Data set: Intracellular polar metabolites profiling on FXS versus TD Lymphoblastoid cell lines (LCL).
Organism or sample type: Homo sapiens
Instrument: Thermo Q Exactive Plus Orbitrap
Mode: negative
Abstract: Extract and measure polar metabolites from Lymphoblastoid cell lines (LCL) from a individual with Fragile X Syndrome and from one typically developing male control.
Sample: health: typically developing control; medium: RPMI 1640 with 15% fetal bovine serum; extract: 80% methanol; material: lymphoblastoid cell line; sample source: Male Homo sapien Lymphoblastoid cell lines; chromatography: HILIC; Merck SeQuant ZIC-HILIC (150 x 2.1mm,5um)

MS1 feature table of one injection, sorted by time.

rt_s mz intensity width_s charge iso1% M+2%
207 146.965 4.1e4 10 - - -
208 153.981 2.2e5 12 - - -
210 227.104 6.2e4 30 - - -
212 120.995 5.7e4 13 - - -
212 160.070 4.5e4 10 - - -
212 197.082 4.2e4 22 - - -
214 117.055 1.6e5 36 - - -
214 176.082 7.7e4 85 - - -
214 218.068 6.4e4 19 - - -
214 168.041 5.7e4 19 - - -
214 187.073 5.4e4 16 - - -
214 172.070 5.4e4 7 - - -
214 73.016 4.4e4 17 - - -
215 138.066 2.9e5 12 - - -
215 140.045 1.5e5 48 - - -
215 93.044 9.7e4 20 - - -
215 132.029 8.6e4 15 - - -
215 124.014 5.6e4 7 - - -
215 117.927 5.4e4 65 - - -
215 112.003 5.0e4 15 - - -
215 213.011 4.7e4 17 - - -
215 207.088 4.5e4 7 - - -
215 167.107 4.4e4 15 - - -
215 125.023 4.4e4 41 - - -
215 101.034 4.3e4 48 - - -
215 168.077 4.1e4 7 - - -
215 164.065 4.0e4 17 - - -
215 240.100 4.0e4 9 - - -
217 169.017 6.8e4 13 - - -
217 143.034 4.3e4 9 - - -
217 244.906 4.0e4 49 - - -
218 228.932 9.9e4 55 - - -
220 126.055 4.1e4 13 - - -
221 85.028 3.9e5 28 - - -
221 80.964 3.1e5 181 - - -
221 143.915 1.2e5 20 - - -
221 99.925 5.9e4 31 - - -
221 127.039 4.9e4 71 - - -
221 139.975 4.4e4 30 - - -
223 168.066 3.9e5 15 1 9 -
223 158.071 1.1e5 7 - - -
223 117.020 1.0e5 17 - - -
223 188.093 7.4e4 64 - - -
223 188.939 6.5e4 28 - - -
223 155.036 6.5e4 33 - - -
223 150.055 6.1e4 16 - - -
223 176.057 6.0e4 6 - - -
223 207.088 5.7e4 25 - - -
223 148.062 5.4e4 13 - - -
223 117.045 5.0e4 19 - - -
223 158.054 4.9e4 13 - - -
223 187.081 4.2e4 19 - - -
223 173.118 4.2e4 57 - - -
223 146.046 4.1e4 7 - - -
223 151.070 4.0e4 13 - - -
223 190.062 4.0e4 7 - - -
224 177.022 7.1e4 17 - - -
224 119.035 4.9e4 6 - - -
226 191.082 6.8e4 20 - - -
226 168.049 5.0e4 75 - - -
227 154.063 1.2e5 10 - - -
227 172.957 6.5e4 48 - - -
227 146.965 4.7e4 25 - - -
228 155.070 2.0e5 12 - - -
228 126.904 4.5e4 52 - - -
230 162.959 1.8e5 62 - - -
230 182.046 4.9e4 7 - - -
230 143.034 4.8e4 13 - - -
230 167.107 4.6e4 9 - - -
231 136.990 3.2e5 6 - - -
231 165.019 5.3e4 17 - - -
231 157.116 4.8e4 57 - - -
231 108.044 4.7e4 28 - - -
231 187.073 4.5e4 17 - - -
233 122.966 5.5e4 76 - - -
233 204.066 4.6e4 13 - - -
233 73.016 4.1e4 23 - - -
233 129.018 4.1e4 6 - - -
234 100.998 1.0e5 44 - - -
234 119.035 4.3e4 13 - - -
234 83.032 4.2e4 19 - - -
234 121.059 4.0e4 32 - - -
236 194.905 6.9e4 54 - - -
236 83.013 4.9e4 98 - - -
236 136.014 4.4e4 26 - - -
236 164.065 4.3e4 12 - - -
236 151.039 4.1e4 22 - - -
237 199.133 4.3e4 27 - - -
237 112.003 4.0e4 13 - - -
239 114.019 3.8e5 101 - - -
239 138.066 3.0e5 23 - - -
239 81.044 2.9e5 19 - - -
239 76.003 2.6e5 9 - - -
239 123.030 7.1e4 16 - - -
239 94.040 6.5e4 36 - - -
239 141.030 5.6e4 17 - - -
239 168.041 5.3e4 20 - - -
239 139.014 5.1e4 30 - - -
239 220.084 4.9e4 4 - - -
239 190.062 4.5e4 14 - - -
239 164.057 4.4e4 7 - - -
239 143.035 4.2e4 9 - - -
239 139.061 4.0e4 23 - - -
239 101.034 3.9e4 20 - - -
240 151.062 8.8e4 100 - - -
240 203.057 8.3e4 43 - - -
240 179.034 7.9e4 14 - - -
240 180.077 5.6e4 30 - - -
240 218.068 5.3e4 19 - - -
242 161.045 2.4e5 32 - - -
242 134.046 1.7e5 35 - - -
242 192.033 1.5e5 17 1 19 -
242 162.022 1.1e5 14 - - -
242 326.066 6.6e4 10 - - -
242 305.079 5.8e4 9 - - -
242 366.058 4.5e4 7 - - -
243 289.102 1.5e5 21 - - -
243 394.067 4.7e4 19 - - -
243 186.040 3.9e4 6 - - -
244 146.024 4.3e4 35 - - -
244 182.963 4.2e4 12 - - -
246 115.039 3.6e5 19 - - -
246 125.060 4.8e4 23 - - -
247 219.996 4.9e4 7 - - -
249 80.964 2.8e5 6 - - -
249 103.039 2.0e5 21 - - -
249 223.108 4.2e4 6 - - -
250 220.090 4.1e5 19 - - -
250 94.003 3.5e5 7 - - -
250 76.003 3.4e5 4 - - -
250 76.987 2.0e5 7 - - -
250 165.077 1.9e5 129 - - -
250 117.020 1.9e5 11 - - -
250 115.014 1.6e5 6 - - -
250 225.089 1.5e5 29 - - -
250 84.027 1.2e5 7 - - -
250 179.057 1.1e5 13 - - -
250 107.037 1.1e5 13 - - -
250 132.029 1.0e5 6 - - -
250 146.046 9.1e4 4 - - -
250 72.992 8.8e4 117 - - -
250 109.003 8.1e4 27 - - -
250 84.019 7.5e4 6 - - -
250 94.040 6.9e4 6 - - -
250 192.077 6.8e4 9 - - -
250 200.002 6.1e4 9 - - -
250 135.038 5.8e4 56 - - -
250 137.071 5.6e4 6 - - -
250 180.041 5.5e4 6 - - -
250 246.100 5.4e4 3 - - -
250 131.043 5.4e4 11 - - -
250 141.066 5.2e4 6 - - -
250 253.121 5.1e4 4 - - -
250 240.089 5.0e4 11 - - -
250 160.070 4.9e4 14 - - -
250 187.081 4.5e4 20 - - -
250 221.068 4.3e4 3 - - -
250 269.116 4.2e4 4 - - -
252 220.110 2.3e5 13 - - -
252 220.122 1.3e5 3 - - -
252 662.320 5.4e4 15 - - -
252 165.019 5.2e4 11 - - -
252 217.108 4.4e4 23 - - -
252 140.071 4.3e4 10 - - -
252 260.094 2.7e5 29 1 15 -
252 443.218 4.6e4 11 - - -
253 220.112 3.4e5 19 1 9 -
253 220.079 1.1e5 8 - - -
253 431.190 8.3e4 29 - - -
253 304.084 1.5e5 31 1 16 -
253 283.097 8.9e4 14 - - -
253 444.209 7.7e4 14 - - -
254 79.955 2.6e5 19 - - -
254 213.089 2.3e5 14 - - -
254 199.073 1.1e5 13 - - -
254 193.073 1.0e5 17 - - -
254 229.084 9.5e4 4 - - -
254 201.088 8.7e4 26 - - -
254 185.046 7.2e4 32 - - -
254 111.044 7.2e4 10 - - -
254 219.088 7.1e4 104 - - -
254 172.051 6.6e4 7 - - -
254 154.061 6.3e4 9 - - -
254 230.068 5.8e4 27 - - -
254 79.953 4.6e4 16 - - -
254 95.060 4.5e4 7 - - -
254 126.030 4.4e4 6 - - -
254 115.029 4.3e4 10 - - -
254 190.062 4.1e4 6 - - -
254 222.078 4.0e4 11 - - -
256 463.193 3.7e5 27 1 22 -
256 156.056 9.0e4 9 - - -
256 148.062 6.3e4 23 - - -
256 172.070 5.2e4 7 - - -
256 149.035 4.6e4 7 - - -
257 443.205 3.0e5 17 - - -
257 157.116 4.8e4 10 - - -
257 96.976 4.6e4 49 - - -
257 156.110 4.6e4 50 - - -
259 136.051 3.5e5 10 - - -
259 80.964 2.8e5 9 - - -
259 125.060 4.7e4 10 - - -
259 333.092 1.0e5 21 - - -
260 220.070 6.2e4 3 - - -
260 157.129 4.0e4 7 - - -
260 220.058 4.0e4 7 - - -
262 155.001 1.5e5 13 - - -
262 189.040 8.5e4 20 - - -
262 92.032 4.6e4 7 - - -
262 149.054 4.5e4 7 - - -
262 254.080 4.5e4 19 - - -
263 218.113 6.0e4 9 - - -
263 219.101 5.0e4 16 - - -
264 105.045 3.8e5 6 - - -
264 80.964 3.2e5 78 - - -
264 255.114 7.5e4 20 - - -
264 220.069 6.2e4 4 - - -
266 132.867 3.1e5 6 - - -
266 351.103 7.1e4 20 - - -
266 572.212 5.6e4 16 - - -
266 456.236 4.9e4 16 - - -
267 76.003 2.1e5 10 - - -
267 144.029 8.5e4 16 - - -
267 445.200 7.1e4 9 1 19 -
267 185.111 5.3e4 130 - - -
267 318.029 5.1e4 16 - - -
269 82.040 4.2e5 55 - - -
269 99.019 4.1e5 74 - - -
269 121.040 3.9e5 114 - - -
269 81.044 3.8e5 69 - - -
269 138.066 2.8e5 9 - - -
269 229.135 1.8e5 20 - - -
269 76.987 1.3e5 16 - - -
269 146.081 1.2e5 14 - - -
269 104.024 1.1e5 13 - - -
269 159.030 1.1e5 26 - - -
269 322.078 1.1e5 15 - - -
269 151.050 1.1e5 162 - - -
269 98.035 1.1e5 9 - - -
269 162.078 1.1e5 11 - - -
269 97.003 1.0e5 16 - - -
269 180.041 9.8e4 19 - - -
269 100.003 8.9e4 182 - - -
269 107.037 8.7e4 20 - - -
269 151.062 8.4e4 11 - - -
269 84.019 8.3e4 14 - - -
269 147.030 7.9e4 9 - - -
269 193.073 7.9e4 7 - - -
269 141.030 6.4e4 6 - - -
269 461.195 5.5e4 10 - - -
269 155.045 5.4e4 7 - - -
269 154.061 5.3e4 52 - - -
269 126.030 5.3e4 10 - - -
269 137.071 5.3e4 23 - - -
269 122.071 5.2e4 11 - - -
269 108.032 5.2e4 45 - - -
269 136.014 5.1e4 14 - - -
269 182.047 4.8e4 6 - - -
269 158.054 4.8e4 7 - - -
269 143.035 4.6e4 6 - - -
269 199.134 4.1e4 13 - - -
269 164.065 4.1e4 20 - - -
270 228.127 3.6e5 23 1 11 -
270 149.035 6.7e4 6 - - -
270 158.035 6.6e4 9 - - -
270 172.070 4.7e4 11 - - -
270 170.046 4.0e4 9 - - -
270 281.099 2.8e5 14 1 8 -
270 305.079 6.0e4 9 - - -
272 130.050 3.5e5 6 - - -
272 140.071 5.1e4 55 - - -
272 118.004 4.7e4 17 - - -
272 326.066 5.4e4 14 - - -
273 157.116 4.4e4 13 - - -
274 240.085 7.8e4 13 - - -
274 148.006 6.5e4 14 - - -
274 215.129 4.5e4 7 - - -
274 262.068 4.0e4 9 - - -
276 302.066 1.6e5 9 1 7 67
276 196.072 7.4e4 22 - - -
276 326.045 5.6e4 9 1 10 31
276 373.084 4.3e4 15 - - -
277 88.039 3.7e5 33 - - -
277 172.062 2.2e5 19 - - -
277 188.094 7.1e4 7 - - -
277 188.897 7.0e4 9 - - -
277 201.089 6.3e4 14 - - -
277 129.018 5.5e4 27 - - -
277 115.029 5.5e4 6 - - -
277 187.073 4.2e4 7 - - -
277 190.062 4.1e4 17 - - -
277 170.046 4.0e4 6 - - -
279 216.088 2.1e5 23 - - -
279 146.035 2.1e5 89 - - -
279 138.066 1.9e5 12 - - -
279 133.040 1.8e5 35 - - -
279 214.073 1.6e5 7 - - -
279 119.060 1.3e5 56 - - -
279 162.030 1.0e5 121 - - -
279 153.030 8.4e4 30 - - -
279 167.931 8.2e4 12 - - -
279 142.040 7.6e4 9 - - -
279 158.035 7.4e4 22 - - -
279 148.062 6.6e4 32 - - -
279 227.105 6.6e4 7 - - -
279 155.036 6.5e4 6 - - -
279 92.032 6.5e4 42 - - -
279 190.894 6.4e4 7 - - -
279 122.071 6.2e4 7 - - -
279 172.070 6.2e4 6 - - -
279 180.077 6.0e4 9 - - -
279 123.030 5.9e4 45 - - -
279 213.078 5.7e4 48 - - -
279 217.073 5.1e4 16 - - -
279 215.069 4.7e4 6 - - -
279 108.032 4.5e4 16 - - -
279 172.051 4.5e4 6 - - -
279 132.039 4.2e4 14 - - -
279 158.054 4.0e4 7 - - -
282 274.112 8.2e4 27 1 26 -
282 327.024 6.6e4 8 1 8 33
283 255.088 8.3e4 22 - - -
285 190.072 1.9e5 25 - - -
285 141.127 8.4e4 322 - - -
285 167.107 4.6e4 50 - - -
285 125.096 4.5e4 13 - - -
285 168.013 4.5e4 12 - - -
286 144.066 1.2e5 19 - - -
286 243.062 8.4e4 15 - - -
286 215.129 5.9e4 15 - - -
286 111.044 5.2e4 46 - - -
286 173.118 5.0e4 41 - - -
286 306.058 5.6e4 13 1 7 -
286 343.073 5.2e4 18 - - -
287 142.050 1.2e5 20 - - -
289 178.017 1.9e5 15 - - -
289 107.037 1.0e5 12 - - -
289 126.019 6.2e4 88 - - -
289 147.044 4.7e4 9 - - -
289 351.133 4.0e4 13 1 21 -
290 187.081 5.0e4 6 - - -
290 204.064 4.1e4 15 - - -
293 245.078 4.7e4 13 - - -
293 220.084 4.5e4 6 - - -
293 182.964 4.3e4 10 - - -
295 100.998 7.3e4 13 - - -
295 197.082 5.1e4 28 - - -
295 155.071 4.3e4 16 - - -
295 108.044 4.1e4 26 - - -
295 112.003 4.0e4 19 - - -
296 135.065 3.3e5 15 - - -
296 239.040 5.6e4 13 - - -
296 180.033 4.0e4 9 - - -
298 145.086 5.9e4 41 - - -
298 183.138 4.7e4 88 - - -
298 126.904 4.3e4 36 - - -
298 83.013 4.1e4 22 - - -
299 138.066 2.3e5 17 - - -
299 126.030 6.9e4 32 - - -
299 187.073 4.9e4 17 - - -
301 116.927 2.6e5 39 - - -
301 135.030 1.7e5 28 - - -
301 107.037 8.4e4 6 - - -
301 185.111 4.1e4 10 - - -
302 100.984 3.0e5 72 - - -
302 116.034 2.7e5 10 - - -
302 162.959 2.1e5 39 - - -
302 228.089 1.3e5 6 - - -
302 194.905 9.5e4 30 - - -
302 122.966 8.1e4 35 - - -
302 253.085 5.2e4 17 - - -
302 217.073 5.1e4 7 - - -
302 125.023 4.7e4 42 - - -
302 164.035 4.6e4 9 - - -
302 139.975 4.5e4 41 - - -
302 154.946 4.4e4 15 - - -
303 161.064 9.5e4 14 - - -
303 180.957 5.3e4 23 - - -
303 78.958 4.6e4 48 - - -
303 144.975 4.6e4 51 - - -
303 219.051 4.1e4 13 - - -
305 172.957 1.6e5 28 - - -
305 226.084 5.5e4 15 - - -
305 244.906 5.3e4 30 - - -
305 216.053 5.0e4 6 - - -
305 245.039 4.4e4 14 - - -
306 138.066 2.5e5 6 - - -
306 89.017 1.8e5 6 - - -
306 170.996 1.6e5 38 - - -
306 228.932 1.2e5 35 - - -
306 162.022 1.1e5 9 - - -
306 227.093 8.2e4 23 - - -
306 204.913 5.8e4 32 - - -
306 219.033 5.6e4 7 - - -
306 258.079 5.3e4 10 1 13 -
306 182.047 5.3e4 28 - - -
306 121.059 4.8e4 9 - - -
306 118.004 4.6e4 14 - - -
306 312.012 4.1e4 35 - - -
308 146.054 1.5e5 41 - - -
